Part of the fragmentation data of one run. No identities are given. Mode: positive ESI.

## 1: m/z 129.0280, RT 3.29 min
102.047 : 100
77.039 : 28
103.050 : 21
103.058 : 20
101.038 : 9
78.049 : 8
76.030 : 7
76.035 : 4
127.055 : 3
78.044 : 2

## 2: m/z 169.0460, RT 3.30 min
128.051 : 100
115.055 : 55
101.041 : 43
129.061 : 30
101.035 : 15
77.043 : 12
141.069 : 11
116.059 : 8
154.031 : 7
154.064 : 6
77.036 : 6
92.047 : 5
80.031 : 5
139.008 : 5
102.047 : 5
167.059 : 5
130.073 : 4
71.052 : 4

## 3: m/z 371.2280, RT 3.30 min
210.149 : 100
210.159 : 25
244.210 : 24
227.181 : 23
182.157 : 23
189.138 : 21
111.044 : 18
211.152 : 17
103.039 : 16
128.072 : 15
371.228 : 12
209.165 : 9
255.084 : 9
112.112 : 9
149.025 : 8
204.989 : 7
254.091 : 6
354.141 : 6

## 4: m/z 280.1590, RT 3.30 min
191.167 : 100
191.176 : 36
192.174 : 23
109.091 : 22
198.111 : 19
180.102 : 18
202.051 : 17
110.095 : 17
148.112 : 16
234.186 : 15
201.048 : 12
152.109 : 10
198.120 : 9
199.073 : 7
109.082 : 6
162.093 : 6
202.059 : 5
161.088 : 5

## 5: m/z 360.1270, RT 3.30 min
174.056 : 100
244.110 : 24
174.066 : 18
278.102 : 16
342.149 : 14
175.055 : 12
217.096 : 10
158.096 : 9
270.133 : 8
342.190 : 8
151.083 : 7
301.154 : 7
343.120 : 6
127.037 : 5
343.162 : 5
260.092 : 5
86.098 : 5
279.132 : 5

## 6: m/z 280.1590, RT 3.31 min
191.168 : 100
109.088 : 26
180.103 : 23
198.113 : 21
110.097 : 18
192.174 : 16
234.185 : 12
201.046 : 11
148.113 : 9
202.049 : 8
152.108 : 8
134.095 : 5
149.026 : 5
139.079 : 5
109.099 : 5
202.057 : 5
163.073 : 4
136.076 : 4

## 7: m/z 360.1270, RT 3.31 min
174.054 : 100
279.103 : 44
244.112 : 39
232.093 : 28
342.147 : 26
217.105 : 26
174.068 : 22
112.120 : 21
260.133 : 20
278.103 : 19
147.046 : 17
278.145 : 16
243.072 : 15
95.054 : 14
329.064 : 14
244.157 : 14
315.135 : 13
109.071 : 12

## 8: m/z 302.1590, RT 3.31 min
112.111 : 100
220.953 : 82
148.970 : 67
176.967 : 43
176.959 : 40
83.091 : 35
220.099 : 34
130.962 : 32
131.047 : 29
220.062 : 27
134.055 : 26
242.093 : 26
90.059 : 26
256.117 : 26
202.074 : 26
241.102 : 26
113.065 : 24
98.102 : 24

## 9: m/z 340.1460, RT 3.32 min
149.024 : 100
174.149 : 83
156.139 : 48
98.097 : 21
207.067 : 17
116.107 : 9
114.093 : 4
150.028 : 4
138.129 : 3
175.151 : 3
96.080 : 2
157.143 : 2

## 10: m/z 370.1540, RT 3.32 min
178.123 : 100
114.092 : 31
112.114 : 23
352.193 : 17
352.173 : 15
222.159 : 15
260.176 : 13
157.050 : 12
352.216 : 11
237.111 : 11
256.085 : 10
114.099 : 10
289.082 : 9
161.063 : 9
256.105 : 9
255.084 : 9
224.129 : 8
84.054 : 8

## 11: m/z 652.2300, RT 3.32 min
236.130 : 100
290.162 : 65
634.233 : 54
272.150 : 39
616.223 : 33
254.138 : 27
635.237 : 25
237.132 : 8
617.230 : 8
291.164 : 6
127.038 : 6
522.207 : 6
111.055 : 6
237.141 : 5
553.199 : 4
490.205 : 4
123.013 : 4
255.147 : 4

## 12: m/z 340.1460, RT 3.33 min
149.024 : 100
174.149 : 77
156.138 : 43
98.098 : 22
207.065 : 16
116.109 : 7
150.027 : 5
114.091 : 5
175.152 : 4
157.143 : 4

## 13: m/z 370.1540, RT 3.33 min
178.119 : 100
114.091 : 45
167.070 : 34
210.152 : 32
352.174 : 31
227.083 : 30
121.072 : 29
215.053 : 26
112.112 : 26
96.090 : 23
271.124 : 23
229.146 : 22
271.075 : 22
204.146 : 21
251.092 : 19
144.102 : 18
252.014 : 17
128.073 : 17

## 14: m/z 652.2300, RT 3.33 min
236.129 : 100
634.241 : 64
290.158 : 33
616.223 : 23
290.170 : 21
272.149 : 21
254.140 : 21
635.250 : 19
237.134 : 18
155.033 : 14
617.232 : 12
291.162 : 9
197.041 : 5
154.053 : 5
273.156 : 5
486.221 : 4
380.130 : 4
131.036 : 4

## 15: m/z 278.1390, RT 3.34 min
201.047 : 100
121.089 : 76
177.116 : 24
162.092 : 24
232.170 : 15
134.094 : 10
160.114 : 9
138.059 : 8
122.095 : 4
176.109 : 4
200.145 : 4
196.097 : 4
150.089 : 4
173.057 : 3
105.077 : 3
232.068 : 3
136.076 : 3
172.112 : 3

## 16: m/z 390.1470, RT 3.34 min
308.108 : 100
157.058 : 66
175.070 : 50
372.182 : 44
157.048 : 38
217.099 : 38
373.207 : 36
156.104 : 33
287.114 : 30
390.144 : 30
250.100 : 28
217.110 : 27
333.116 : 26
355.214 : 24
134.042 : 23
292.129 : 23
355.176 : 21
372.162 : 20

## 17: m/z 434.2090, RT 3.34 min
240.160 : 100
222.149 : 96
416.222 : 80
127.041 : 52
159.071 : 30
223.152 : 27
258.179 : 27
417.237 : 27
241.164 : 25
434.209 : 22
174.147 : 21
162.050 : 19
108.043 : 19
416.247 : 16
112.115 : 13
113.056 : 13
140.075 : 13
360.151 : 13

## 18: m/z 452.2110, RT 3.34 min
215.127 : 100
220.949 : 62
452.215 : 51
204.978 : 51
291.958 : 31
204.989 : 31
263.970 : 29
291.979 : 27
122.028 : 26
220.961 : 24
140.035 : 22
142.095 : 21
281.986 : 21
171.103 : 18
371.007 : 18
247.149 : 17
434.183 : 16
353.006 : 16

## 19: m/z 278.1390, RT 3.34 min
201.047 : 100
121.089 : 84
177.116 : 34
162.090 : 13
232.169 : 12
134.098 : 9
162.098 : 8
159.109 : 8
160.111 : 6
138.053 : 5
196.095 : 5
151.088 : 4
178.083 : 4
120.081 : 4
260.173 : 4
233.182 : 4
175.102 : 4
138.060 : 3

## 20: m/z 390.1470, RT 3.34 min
287.109 : 100
217.108 : 69
361.227 : 54
157.049 : 54
223.125 : 47
175.060 : 43
134.045 : 41
217.054 : 27
287.123 : 27
112.110 : 27
271.112 : 26
116.036 : 26
216.118 : 26
253.134 : 25
303.120 : 25
373.153 : 25
216.129 : 24
200.042 : 22

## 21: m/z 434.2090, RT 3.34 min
222.149 : 100
240.161 : 92
416.229 : 80
127.039 : 37
417.232 : 21
241.163 : 20
108.045 : 19
258.172 : 18
140.071 : 18
258.160 : 14
112.113 : 14
416.255 : 12
81.037 : 10
296.217 : 8
272.142 : 8
220.958 : 7
174.150 : 7
242.172 : 7

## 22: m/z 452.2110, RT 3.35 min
220.955 : 100
248.144 : 78
122.025 : 74
263.972 : 67
292.971 : 53
204.989 : 49
215.130 : 49
220.972 : 39
235.973 : 36
219.988 : 35
263.983 : 34
217.180 : 33
140.035 : 32
237.960 : 30
255.092 : 29
112.112 : 29
204.973 : 28
264.970 : 28

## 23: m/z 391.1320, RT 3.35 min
217.110 : 100
287.115 : 37
271.113 : 28
221.959 : 27
271.126 : 23
373.158 : 21
70.066 : 19
153.065 : 18
373.141 : 18
149.032 : 17
305.163 : 17
212.185 : 16
244.155 : 16
217.064 : 15
245.096 : 15
88.076 : 15
373.198 : 15
356.122 : 15

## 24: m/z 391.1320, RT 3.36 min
217.102 : 100
287.108 : 54
207.126 : 51
373.150 : 45
199.098 : 43
218.106 : 40
217.113 : 40
157.050 : 39
333.128 : 38
233.128 : 37
179.110 : 35
183.110 : 31
293.124 : 30
263.091 : 28
339.157 : 28
116.110 : 26
103.061 : 26
334.139 : 25

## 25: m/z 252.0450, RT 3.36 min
213.012 : 100
110.976 : 72
213.003 : 59
206.115 : 27
234.185 : 25
110.980 : 24
206.099 : 19
135.065 : 18
108.083 : 17
194.119 : 15
111.051 : 14
82.981 : 14
107.081 : 12
137.096 : 12
160.116 : 12
205.080 : 12
109.070 : 11
136.027 : 11

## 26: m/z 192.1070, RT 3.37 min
110.061 : 100
111.057 : 100
149.024 : 86
178.034 : 62
178.044 : 55
128.050 : 36
121.031 : 27
151.028 : 24
149.032 : 24
162.097 : 14
65.038 : 13
178.024 : 11
162.088 : 11
137.078 : 11
146.097 : 10
79.054 : 10
82.070 : 9
136.074 : 8

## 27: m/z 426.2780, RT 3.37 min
100.112 : 100
226.147 : 12
409.187 : 10
152.085 : 9
83.084 : 7
169.090 : 7
335.738 : 7
101.114 : 6
231.067 : 6
71.055 : 6
320.121 : 5
266.104 : 5
381.125 : 5
202.071 : 5
255.117 : 5
369.152 : 5
244.165 : 5
213.007 : 5

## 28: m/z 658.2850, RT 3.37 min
496.244 : 100
497.249 : 27
447.137 : 9
315.023 : 6
306.105 : 5
160.080 : 5
145.053 : 4
497.275 : 4
345.057 : 4
497.207 : 3
479.220 : 3
600.833 : 3
641.214 : 3
359.171 : 3
478.055 : 3
253.041 : 3
248.994 : 3
414.211 : 3

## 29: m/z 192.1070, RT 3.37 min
149.024 : 100
178.038 : 74
110.060 : 55
121.030 : 43
111.055 : 35
162.095 : 32
151.029 : 27
93.033 : 26
137.083 : 15
111.063 : 14
150.042 : 14
94.068 : 13
128.055 : 13
151.023 : 11
151.039 : 11
128.047 : 11
105.074 : 9
123.028 : 9

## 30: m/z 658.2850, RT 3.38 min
496.236 : 100
496.255 : 84
497.255 : 42
578.263 : 28
497.274 : 27
640.264 : 26
497.236 : 24
515.010 : 21
441.105 : 14
145.053 : 14
576.715 : 14
178.126 : 13
160.081 : 12
569.245 : 12
541.175 : 12
333.126 : 11
460.655 : 11
156.107 : 11

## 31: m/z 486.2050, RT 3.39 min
255.085 : 100
316.178 : 61
112.113 : 39
172.135 : 20
298.163 : 10
317.174 : 8
316.199 : 6
280.152 : 5
153.095 : 4
298.173 : 4
145.050 : 4
187.060 : 4
254.092 : 3
113.117 : 3
280.163 : 3
178.048 : 3
255.058 : 3
255.110 : 3

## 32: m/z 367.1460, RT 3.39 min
213.007 : 100
136.025 : 81
126.054 : 52
223.055 : 43
213.016 : 41
128.004 : 39
151.013 : 37
158.107 : 37
180.034 : 37
136.033 : 35
218.082 : 34
157.052 : 32
220.090 : 32
158.045 : 31
108.000 : 31
124.042 : 27
250.071 : 27
193.170 : 26

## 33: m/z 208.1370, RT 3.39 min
84.960 : 100
109.067 : 21
109.040 : 15
126.089 : 13
109.076 : 10
190.127 : 10
119.091 : 9
126.064 : 8
165.082 : 8
131.064 : 8
181.072 : 7
109.034 : 7
94.069 : 7
108.062 : 6
162.094 : 6
149.025 : 6
91.055 : 6
137.084 : 6

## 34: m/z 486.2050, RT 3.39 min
255.085 : 100
316.177 : 49
112.112 : 23
127.042 : 9
145.056 : 8
172.138 : 8
280.154 : 8
298.176 : 6
317.181 : 6
298.164 : 4
317.165 : 3
172.130 : 3
468.292 : 3
255.039 : 3
184.998 : 3
152.109 : 3
469.345 : 2
232.077 : 2

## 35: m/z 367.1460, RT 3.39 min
136.028 : 100
213.008 : 97
180.039 : 56
151.015 : 49
194.033 : 35
308.231 : 34
135.034 : 32
349.187 : 29
350.202 : 23
107.014 : 22
223.058 : 21
174.053 : 19
291.151 : 19
124.047 : 19
349.160 : 19
108.002 : 18
205.049 : 18
277.098 : 17

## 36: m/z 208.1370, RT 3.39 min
84.958 : 100
109.082 : 75
84.964 : 65
109.043 : 48
109.066 : 41
134.063 : 26
108.063 : 21
81.070 : 21
120.080 : 19
147.065 : 18
149.082 : 16
160.079 : 16
136.072 : 15
91.053 : 15
121.072 : 15
136.084 : 15
164.108 : 14
107.074 : 14

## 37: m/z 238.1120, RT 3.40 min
192.140 : 100
220.135 : 51
136.077 : 33
137.085 : 28
162.095 : 12
193.144 : 12
108.084 : 12
133.103 : 11
181.068 : 9
159.113 : 8
174.127 : 8
148.080 : 8
221.134 : 6
202.129 : 6
139.043 : 5
181.077 : 5
134.099 : 5
202.120 : 5

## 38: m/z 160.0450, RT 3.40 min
117.058 : 100
129.060 : 40
89.040 : 30
102.046 : 24
129.053 : 23
128.050 : 19
101.042 : 19
145.052 : 17
90.045 : 17
90.051 : 16
118.060 : 11
145.096 : 10
116.049 : 8
144.043 : 7
116.057 : 7
101.038 : 7
75.032 : 6
115.053 : 6

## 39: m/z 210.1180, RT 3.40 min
192.139 : 100
138.091 : 50
137.085 : 34
136.075 : 30
148.078 : 20
129.069 : 18
108.082 : 16
138.098 : 16
122.067 : 15
136.084 : 15
162.093 : 12
137.092 : 11
193.141 : 10
163.101 : 8
94.073 : 7
77.045 : 7
193.132 : 6
166.060 : 6

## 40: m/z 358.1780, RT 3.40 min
213.007 : 100
103.039 : 89
133.085 : 35
87.044 : 34
207.039 : 33
226.120 : 33
110.976 : 28
179.035 : 28
255.085 : 26
340.219 : 23
161.017 : 22
131.071 : 22
213.173 : 22
257.113 : 19
313.037 : 18
103.081 : 17
281.160 : 16
196.137 : 15

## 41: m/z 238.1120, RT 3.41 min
192.139 : 100
220.134 : 48
136.077 : 31
137.083 : 13
193.142 : 11
133.102 : 10
202.125 : 8
174.129 : 7
221.139 : 6
181.068 : 6
108.083 : 5
148.080 : 5
105.071 : 4
152.113 : 4
162.095 : 3
138.092 : 3
177.119 : 3
162.088 : 3

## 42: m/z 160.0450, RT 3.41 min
117.058 : 100
129.060 : 42
90.049 : 24
145.052 : 21
89.040 : 14
145.088 : 14
102.047 : 13
116.052 : 13
144.046 : 11
144.086 : 10
128.047 : 10
102.053 : 9
130.065 : 7
101.040 : 7
134.059 : 6
118.062 : 6
115.051 : 6
115.059 : 5

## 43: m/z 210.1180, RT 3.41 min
192.140 : 100
138.092 : 87
162.094 : 32
137.084 : 31
148.074 : 29
148.081 : 25
129.065 : 20
136.076 : 19
91.053 : 17
81.043 : 16
193.138 : 15
155.073 : 14
83.061 : 14
165.076 : 12
146.068 : 11
109.077 : 11
77.044 : 11
110.044 : 11

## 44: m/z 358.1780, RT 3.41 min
213.009 : 100
103.040 : 60
89.058 : 24
358.175 : 23
110.981 : 21
115.049 : 19
214.010 : 17
151.044 : 16
103.047 : 16
159.086 : 14
116.075 : 13
133.084 : 13
139.071 : 11
229.081 : 11
313.146 : 11
87.044 : 11
111.048 : 11
278.182 : 11

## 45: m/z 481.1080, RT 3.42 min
437.145 : 100
438.142 : 14
463.218 : 13
232.073 : 12
233.079 : 12
175.050 : 11
341.124 : 11
255.086 : 10
207.086 : 10
355.161 : 10
302.069 : 8
112.116 : 8
271.039 : 8
213.010 : 7
351.233 : 7
422.265 : 7
167.028 : 6
299.165 : 6

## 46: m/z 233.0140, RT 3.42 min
103.019 : 100
175.001 : 61
175.010 : 32
152.072 : 18
188.109 : 9
152.108 : 8
107.051 : 7
188.143 : 6
152.084 : 6
145.097 : 5
151.095 : 5
146.100 : 5
145.065 : 4
175.104 : 4
106.067 : 4
148.077 : 4
110.975 : 4
144.081 : 4

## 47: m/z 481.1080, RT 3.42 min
437.138 : 100
437.152 : 91
315.039 : 29
395.122 : 27
355.170 : 26
238.146 : 24
391.205 : 23
237.155 : 22
463.210 : 22
213.021 : 21
392.141 : 21
113.122 : 20
398.032 : 20
474.175 : 20
437.170 : 20
271.037 : 19
284.094 : 19
358.164 : 19

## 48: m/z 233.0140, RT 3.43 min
175.001 : 100
103.018 : 96
152.071 : 43
107.049 : 32
103.023 : 31
160.075 : 19
162.098 : 17
135.044 : 17
160.112 : 16
216.124 : 15
106.067 : 15
176.008 : 14
149.102 : 14
115.056 : 13
79.061 : 12
188.070 : 11
159.109 : 11
146.100 : 10

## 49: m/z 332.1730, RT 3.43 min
315.171 : 100
157.052 : 16
241.127 : 16
156.103 : 14
214.142 : 13
233.090 : 13
87.046 : 10
143.955 : 10
157.115 : 9
228.162 : 9
251.102 : 9
101.059 : 8
128.080 : 8
245.158 : 8
332.172 : 7
88.041 : 7
100.111 : 6
128.070 : 6

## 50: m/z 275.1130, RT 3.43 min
131.060 : 100
175.052 : 23
194.079 : 15
176.112 : 10
176.071 : 9
193.061 : 8
194.120 : 7
142.133 : 7
194.090 : 6
121.069 : 6
132.046 : 5
146.068 : 5
121.082 : 4
132.082 : 4
159.101 : 4
193.074 : 4
188.139 : 4
258.145 : 4

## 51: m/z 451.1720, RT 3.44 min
122.024 : 100
415.184 : 42
433.201 : 40
190.124 : 36
140.034 : 33
407.267 : 21
397.182 : 21
208.134 : 20
94.030 : 19
352.229 : 18
108.048 : 17
108.082 : 17
127.038 : 16
127.045 : 15
185.125 : 14
145.079 : 13
434.180 : 12
361.196 : 11

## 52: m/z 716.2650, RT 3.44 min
698.272 : 100
262.167 : 52
244.156 : 45
244.168 : 21
178.132 : 19
699.258 : 13
699.291 : 13
178.119 : 12
680.247 : 10
226.155 : 9
591.177 : 8
680.277 : 7
694.829 : 7
226.142 : 7
462.188 : 7
208.130 : 6
227.151 : 6
609.253 : 6

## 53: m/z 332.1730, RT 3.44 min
315.178 : 100
315.164 : 45
214.144 : 40
251.143 : 38
233.093 : 35
101.061 : 30
251.106 : 29
245.150 : 28
251.058 : 28
156.102 : 25
70.032 : 23
241.128 : 23
215.097 : 23
173.058 : 22
83.088 : 21
233.111 : 21
153.089 : 18
135.058 : 18

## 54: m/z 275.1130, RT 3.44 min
131.061 : 100
194.083 : 15
175.051 : 8
132.064 : 7
176.108 : 5
264.047 : 5
147.054 : 5
97.071 : 5
147.100 : 5
132.047 : 5
148.081 : 4
184.137 : 4
194.123 : 4
177.090 : 4
176.051 : 4
146.104 : 4
230.159 : 4
186.066 : 4

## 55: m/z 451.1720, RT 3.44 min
122.024 : 100
140.034 : 64
415.182 : 45
407.268 : 41
433.204 : 34
190.123 : 25
108.081 : 25
94.038 : 23
140.042 : 20
434.202 : 17
397.182 : 16
434.268 : 15
94.030 : 15
451.174 : 14
208.135 : 12
433.180 : 12
127.041 : 11
145.060 : 11

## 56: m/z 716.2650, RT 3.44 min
698.273 : 100
244.150 : 41
262.168 : 31
699.280 : 30
244.161 : 26
699.258 : 15
245.162 : 14
178.132 : 12
208.135 : 11
388.192 : 10
178.125 : 9
226.154 : 8
112.114 : 7
227.148 : 7
98.103 : 7
393.163 : 7
226.130 : 7
178.116 : 5

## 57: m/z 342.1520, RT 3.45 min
255.150 : 100
173.071 : 69
256.147 : 10
174.078 : 6
146.058 : 5
260.064 : 4
112.113 : 3
151.053 : 3
254.086 : 2
256.166 : 2
342.151 : 2
244.103 : 2
245.117 : 2

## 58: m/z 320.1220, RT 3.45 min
149.024 : 100
238.108 : 90
220.097 : 49
174.091 : 45
238.117 : 37
154.124 : 35
149.034 : 30
220.107 : 21
172.136 : 13
221.103 : 12
121.089 : 12
112.080 : 12
221.086 : 11
207.070 : 11
130.099 : 9
192.101 : 9
130.090 : 8
239.108 : 8

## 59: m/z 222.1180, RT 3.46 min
121.088 : 100
120.083 : 12
106.066 : 6
122.092 : 6
123.049 : 5
122.098 : 4
134.099 : 3
108.085 : 2
131.074 : 2
106.073 : 2

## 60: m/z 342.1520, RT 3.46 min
255.150 : 100
173.072 : 62
256.157 : 9
112.113 : 8
260.079 : 5
256.145 : 5
174.076 : 4
97.046 : 3
148.072 : 3
261.090 : 3
299.171 : 3
268.117 : 3
168.101 : 3
325.162 : 3
216.066 : 3
98.098 : 3
148.109 : 2
187.121 : 2

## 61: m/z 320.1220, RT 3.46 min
238.108 : 100
149.023 : 64
220.096 : 60
174.090 : 32
154.122 : 19
174.098 : 18
192.101 : 18
221.098 : 16
239.106 : 13
117.071 : 11
150.027 : 10
112.121 : 10
175.092 : 9
146.099 : 8
220.111 : 8
115.058 : 7
222.090 : 6
238.151 : 6

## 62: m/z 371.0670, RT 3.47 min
114.092 : 100
227.173 : 42
112.116 : 28
313.060 : 27
114.101 : 19
197.045 : 16
353.188 : 15
255.086 : 15
273.085 : 14
289.080 : 12
135.049 : 12
175.129 : 11
96.083 : 11
230.975 : 11
157.055 : 11
205.055 : 11
98.097 : 11
354.228 : 10

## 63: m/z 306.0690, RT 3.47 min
227.057 : 100
202.049 : 46
224.129 : 42
207.083 : 37
171.041 : 32
170.023 : 32
119.039 : 31
224.092 : 30
261.040 : 27
258.074 : 26
191.093 : 25
176.071 : 24
206.113 : 24
258.086 : 23
147.085 : 22
112.110 : 21
202.060 : 19
227.070 : 18

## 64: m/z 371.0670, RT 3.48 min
114.091 : 100
227.173 : 31
215.056 : 29
114.100 : 28
228.159 : 23
354.226 : 17
313.055 : 13
149.029 : 12
255.091 : 11
112.113 : 11
227.124 : 10
180.143 : 10
209.043 : 10
273.096 : 9
271.052 : 9
354.195 : 8
255.081 : 8
142.053 : 8

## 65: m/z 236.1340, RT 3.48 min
154.086 : 100
108.081 : 88
154.050 : 24
137.071 : 22
155.089 : 21
154.098 : 18
93.057 : 11
109.078 : 9
110.059 : 8
83.088 : 8
136.076 : 7
91.056 : 6
117.071 : 6
190.157 : 6
137.084 : 6
109.090 : 6
178.086 : 5
93.066 : 5

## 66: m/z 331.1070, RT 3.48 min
215.055 : 100
227.091 : 76
273.096 : 58
157.088 : 49
231.076 : 37
228.165 : 32
101.062 : 31
70.034 : 29
156.145 : 27
146.081 : 23
157.048 : 22
156.102 : 21
228.148 : 21
250.114 : 21
221.163 : 21
114.054 : 20
124.080 : 20
232.104 : 20

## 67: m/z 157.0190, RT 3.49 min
111.046 : 100
115.060 : 28
128.066 : 26
130.063 : 25
142.072 : 16
83.010 : 13
128.070 : 10
103.052 : 9
129.076 : 9
117.002 : 9
128.054 : 9
127.057 : 9
117.055 : 8
82.080 : 7
140.047 : 7
115.052 : 7
103.058 : 6
143.074 : 6

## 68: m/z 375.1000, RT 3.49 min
275.140 : 100
210.046 : 57
357.191 : 53
266.086 : 52
191.112 : 49
141.029 : 44
250.201 : 40
243.095 : 38
129.027 : 37
151.091 : 36
189.148 : 36
199.089 : 35
116.110 : 34
150.124 : 34
213.004 : 34
311.065 : 34
128.068 : 33
131.054 : 33

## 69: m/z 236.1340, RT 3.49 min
108.081 : 100
154.087 : 99
155.089 : 15
154.047 : 14
137.072 : 13
154.056 : 12
136.081 : 9
136.074 : 8
94.066 : 7
94.061 : 6
109.080 : 6
110.058 : 6
91.051 : 6
106.064 : 5
93.065 : 5
191.161 : 5
137.059 : 4
137.082 : 4

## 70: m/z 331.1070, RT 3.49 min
227.090 : 100
215.052 : 66
273.093 : 37
157.052 : 31
105.078 : 28
156.104 : 28
157.080 : 28
227.080 : 27
273.108 : 27
143.954 : 23
176.114 : 21
250.109 : 20
141.062 : 20
214.098 : 18
228.179 : 18
116.039 : 18
231.088 : 17
101.059 : 17

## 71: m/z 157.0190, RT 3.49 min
111.043 : 100
115.055 : 58
103.056 : 19
128.061 : 15
142.080 : 13
131.061 : 12
130.069 : 12
117.057 : 11
130.062 : 11
142.068 : 11
78.038 : 9
89.041 : 8
128.068 : 8
116.067 : 7
141.072 : 7
65.968 : 7
68.998 : 7
83.015 : 7

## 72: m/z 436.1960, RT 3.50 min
301.155 : 100
155.116 : 63
172.145 : 56
265.100 : 48
187.036 : 42
391.194 : 35
258.114 : 33
173.151 : 33
265.079 : 32
212.082 : 27
348.135 : 27
229.068 : 25
192.164 : 25
394.253 : 23
68.053 : 23
208.165 : 23
301.137 : 23
107.054 : 22

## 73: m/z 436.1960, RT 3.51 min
151.041 : 100
301.151 : 87
187.043 : 76
265.094 : 64
301.161 : 63
172.143 : 57
270.996 : 57
219.072 : 44
155.116 : 43
274.120 : 42
419.231 : 41
349.177 : 39
156.116 : 36
130.129 : 36
174.148 : 35
272.181 : 34
172.152 : 33
149.026 : 33

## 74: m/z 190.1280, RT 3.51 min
108.082 : 100
108.088 : 32
103.054 : 32
109.074 : 8
93.058 : 8
131.047 : 8
106.067 : 7
109.087 : 7
83.090 : 6
103.062 : 6
134.066 : 6
131.053 : 5
81.078 : 5
116.059 : 5
144.083 : 4
109.093 : 4
131.085 : 4
107.093 : 4

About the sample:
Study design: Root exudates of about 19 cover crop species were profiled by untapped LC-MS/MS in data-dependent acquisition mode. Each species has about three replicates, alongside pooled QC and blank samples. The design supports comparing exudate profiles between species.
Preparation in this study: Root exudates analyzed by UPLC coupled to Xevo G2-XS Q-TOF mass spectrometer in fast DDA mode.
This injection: run type: pooled QC
Title: CoverCrop RootExudates LCMS/MS DDA
Tags: cover crops
Accession: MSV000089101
